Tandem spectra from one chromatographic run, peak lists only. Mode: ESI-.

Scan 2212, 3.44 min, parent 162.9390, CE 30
- 61.9870/999
- 116.9197/365

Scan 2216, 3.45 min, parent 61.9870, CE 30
- 61.9870/999

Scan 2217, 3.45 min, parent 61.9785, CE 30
- 61.9870/999

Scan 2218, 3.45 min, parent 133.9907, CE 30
- 80.9639/999
- 133.9907/228

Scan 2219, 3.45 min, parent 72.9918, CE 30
- 72.9918/999
- 59.7479/10

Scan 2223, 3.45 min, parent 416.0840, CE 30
- 61.9871/999

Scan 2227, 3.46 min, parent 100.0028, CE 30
- 72.9918/999

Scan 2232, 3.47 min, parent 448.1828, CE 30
- 61.9870/999

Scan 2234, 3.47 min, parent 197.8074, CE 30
- 197.8076/999
- 162.8384/879
- 160.8414/319
- 61.9871/77

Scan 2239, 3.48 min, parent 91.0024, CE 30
- 65.0278/999
- 78.0555/968
- 88.9204/960
- 85.1163/956
- 51.9274/929
- 80.0433/928
- 63.0327/917
- 87.0975/905
- 72.9775/899
- 76.0647/896
- 81.9146/879
- 79.9194/874
- 64.9154/864

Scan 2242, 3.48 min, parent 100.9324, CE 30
- 100.9324/999
- 72.9919/32
- 73.9954/27
- 73.0280/26
- 91.0160/16

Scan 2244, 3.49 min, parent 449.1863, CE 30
- 61.9870/999

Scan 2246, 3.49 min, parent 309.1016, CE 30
- 309.1018/999
- 96.9589/362
- 265.1117/183
- 229.1450/49
- 129.0913/33
- 215.9223/15

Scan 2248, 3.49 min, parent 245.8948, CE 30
- 61.9870/999
- 245.8949/416
- 199.9012/387
- 216.1339/29
- 125.9994/23

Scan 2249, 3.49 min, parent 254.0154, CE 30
- 61.9870/999

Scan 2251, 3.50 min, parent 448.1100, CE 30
- 61.9870/999

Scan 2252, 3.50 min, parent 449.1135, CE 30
- 61.9870/999
- 62.9840/21

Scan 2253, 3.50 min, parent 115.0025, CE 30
- 71.0126/999
- 66.7805/228
- 70.7368/220
- 53.3489/209

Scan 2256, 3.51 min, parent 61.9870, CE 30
- 61.9870/999

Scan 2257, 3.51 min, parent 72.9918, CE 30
- 72.9918/999
- 67.8966/8

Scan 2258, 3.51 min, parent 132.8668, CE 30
- 132.8668/999
- 87.0437/47
- 71.0125/29
- 115.0026/27
- 54.9675/7

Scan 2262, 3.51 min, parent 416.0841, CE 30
- 61.9870/999

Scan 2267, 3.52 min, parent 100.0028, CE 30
- 72.9918/999

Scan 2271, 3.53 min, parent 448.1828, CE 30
- 61.9870/999

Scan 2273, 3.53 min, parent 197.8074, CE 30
- 197.8075/999
- 162.8383/960
- 160.8412/378
- 61.9870/30
- 154.0308/24

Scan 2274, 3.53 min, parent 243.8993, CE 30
- 61.9870/999
- 243.8995/440
- 197.9059/430
- 72.9918/45

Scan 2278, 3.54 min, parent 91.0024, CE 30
- 60.2611/999
- 72.5641/963

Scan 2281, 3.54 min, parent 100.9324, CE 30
- 100.9324/999
- 73.9952/96
- 72.9917/35
- 73.0281/25

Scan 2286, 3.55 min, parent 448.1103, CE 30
- 61.9870/999

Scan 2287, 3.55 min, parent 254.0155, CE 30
- 61.9871/999
- 215.9291/21

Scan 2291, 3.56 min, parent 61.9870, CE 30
- 61.9870/999

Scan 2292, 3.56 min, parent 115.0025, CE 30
- 71.0126/999
- 60.9210/516
- 70.0411/468

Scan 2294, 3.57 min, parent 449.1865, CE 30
- 61.9870/999
- 62.9841/24

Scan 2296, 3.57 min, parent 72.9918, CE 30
- 72.9918/999

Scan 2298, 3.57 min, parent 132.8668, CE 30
- 132.8669/999
- 59.0125/57
- 71.0125/18
- 115.0027/17
- 87.0441/14

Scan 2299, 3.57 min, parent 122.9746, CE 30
- 79.9561/999
- 122.9747/712
- 94.9797/653
- 91.0598/23

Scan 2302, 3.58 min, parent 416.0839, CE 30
- 61.9870/999

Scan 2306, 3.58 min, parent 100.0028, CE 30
- 72.9918/999

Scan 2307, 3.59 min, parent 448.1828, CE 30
- 61.9870/999

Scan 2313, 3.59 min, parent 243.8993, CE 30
- 61.9870/999
- 197.9060/457
- 243.8994/434
- 99.9246/36
- 72.9918/35
- 217.9500/34
- 200.1370/33

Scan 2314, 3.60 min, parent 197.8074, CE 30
- 197.8075/999
- 162.8383/800
- 160.8414/316
- 154.0309/66
- 154.0865/39
- 61.9871/22

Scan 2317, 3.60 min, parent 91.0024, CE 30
- 57.0024/999
- 60.5923/993
- 58.8856/897

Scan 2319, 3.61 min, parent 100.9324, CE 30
- 100.9324/999
- 73.9952/104
- 72.9917/79
- 63.0414/15

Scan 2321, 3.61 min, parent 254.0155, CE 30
- 61.9870/999

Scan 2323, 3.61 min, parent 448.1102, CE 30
- 61.9870/999

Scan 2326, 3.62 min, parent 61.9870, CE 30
- 61.9870/999

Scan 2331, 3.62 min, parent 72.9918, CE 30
- 72.9918/999

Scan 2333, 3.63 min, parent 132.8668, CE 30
- 132.8668/999
- 59.0124/33
- 115.0023/30
- 71.0126/11
- 72.9922/8

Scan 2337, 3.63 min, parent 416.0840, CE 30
- 61.9870/999

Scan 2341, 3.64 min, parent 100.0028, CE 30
- 72.9918/999

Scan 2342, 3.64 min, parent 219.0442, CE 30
- 192.0331/999
- 219.0443/82
- 164.0016/69
- 80.9640/56

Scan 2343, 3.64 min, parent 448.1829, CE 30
- 61.9871/999

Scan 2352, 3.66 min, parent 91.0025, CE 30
- 85.8359/999
- 62.1808/972
- 65.2950/971

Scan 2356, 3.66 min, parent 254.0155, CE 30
- 61.9871/999

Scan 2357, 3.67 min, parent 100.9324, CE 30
- 100.9324/999
- 73.9952/146
- 72.9918/34
- 73.0278/21
- 55.0175/17

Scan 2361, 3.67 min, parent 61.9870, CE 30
- 61.9870/999

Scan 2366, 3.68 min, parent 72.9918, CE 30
- 72.9918/999
- 60.3312/11
- 62.8557/11

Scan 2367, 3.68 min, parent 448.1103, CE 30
- 61.9870/999

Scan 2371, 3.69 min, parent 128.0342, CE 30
- 128.0343/999
- 82.0285/13

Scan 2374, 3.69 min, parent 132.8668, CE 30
- 132.8668/999
- 115.0027/37
- 71.0126/17

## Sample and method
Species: Arabidopsis thaliana
MS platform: Thermo Q Exactive HF hybrid Orbitrap
Preparation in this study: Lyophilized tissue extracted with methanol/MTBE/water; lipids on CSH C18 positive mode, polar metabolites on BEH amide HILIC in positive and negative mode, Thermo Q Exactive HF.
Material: plant tissue
Method: HILIC amide, negative mode
Data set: Arabidopsis Nit1 knockout metabolomics
